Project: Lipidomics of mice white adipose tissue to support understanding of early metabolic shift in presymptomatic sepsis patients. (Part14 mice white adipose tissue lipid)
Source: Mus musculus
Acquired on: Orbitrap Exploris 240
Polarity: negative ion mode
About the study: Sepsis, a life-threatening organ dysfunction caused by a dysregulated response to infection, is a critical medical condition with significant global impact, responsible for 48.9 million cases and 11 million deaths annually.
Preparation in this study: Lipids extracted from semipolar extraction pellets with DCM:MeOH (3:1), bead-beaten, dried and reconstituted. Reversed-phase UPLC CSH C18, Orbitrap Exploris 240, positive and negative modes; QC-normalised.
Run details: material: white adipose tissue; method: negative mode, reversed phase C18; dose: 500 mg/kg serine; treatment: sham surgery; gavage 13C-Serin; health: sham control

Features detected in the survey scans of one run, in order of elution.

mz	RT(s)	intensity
582.510	579	2.0e6
599.500	579	3.3e5
1084.132	579	2.1e5
661.369	580	2.5e5
671.398	580	2.3e5
1255.998	582	2.8e5
1266.028	582	2.4e5
743.138	583	6.1e5
1034.089	583	3.9e5
1050.149	583	2.5e5
1085.128	584	1.5e6
1087.127	584	1.4e6
1013.088	584	6.9e5
1032.091	584	6.8e5
1257.997	584	4.7e5
922.578	584	3.0e5
1247.102	584	2.3e5
858.526	584	2.2e5
830.591	584	1.3e6
1042.122	586	8.1e5
1030.093	586	4.6e5
831.594	586	7.3e5
1033.090	586	5.6e5
593.122	586	4.4e5
1052.149	588	2.2e5
984.042	588	1.4e6
1040.121	588	8.9e5
992.076	588	7.5e5
1000.073	588	4.1e5
1066.073	588	3.0e5
1071.095	588	2.8e5
1046.014	589	2.0e6
988.045	589	1.4e6
982.045	589	1.3e6
1056.043	589	1.1e6
1037.983	589	9.3e5
977.152	589	8.2e5
978.018	589	4.2e5
976.020	589	2.6e5
963.119	589	1.2e6
1035.985	589	5.4e5
1037.120	590	8.4e5
1062.061	590	2.8e5
1029.159	593	3.1e5
966.109	593	7.6e5
1140.155	593	2.5e5
1071.166	594	1.1e6
1088.154	594	2.4e5
1198.029	595	3.0e5
1162.053	595	2.6e5
724.309	595	4.8e5
947.178	595	2.9e5
976.132	595	2.3e5
949.173	595	2.1e5
956.070	596	3.1e5
958.071	597	4.0e5
207.837	598	4.7e5
215.868	598	4.3e5
205.840	599	4.7e5
229.920	599	2.5e5
1097.198	601	1.2e6
1056.166	601	2.6e5
217.866	601	2.6e5
1082.120	601	1.2e6
1053.166	601	5.2e5
1046.200	601	4.8e5
341.049	601	2.4e5
1019.181	602	1.2e6
229.874	602	2.2e5
1021.182	603	1.6e6
1085.123	603	9.0e5
1006.119	603	3.3e5
1088.123	603	2.9e5
743.139	603	2.0e6
983.205	603	1.8e6
210.950	603	5.4e5
945.184	603	2.7e5
996.092	603	2.1e5
256.955	604	4.9e5
943.186	604	2.3e5
1096.523	605	2.6e5
907.207	606	3.3e5
1021.517	606	2.6e5
950.524	606	2.2e5
595.101	607	1.8e6
817.157	607	8.0e5
972.192	607	3.8e5
727.107	607	3.5e5
493.242	607	2.9e5
1090.507	607	2.8e5
939.161	607	2.5e5
641.107	607	2.2e5
898.578	607	1.9e6
960.549	607	1.3e6
820.562	607	7.5e5
1028.536	607	5.9e5
966.565	607	5.2e5
1091.062	607	3.8e5
1090.058	607	3.4e5
882.553	607	3.2e5
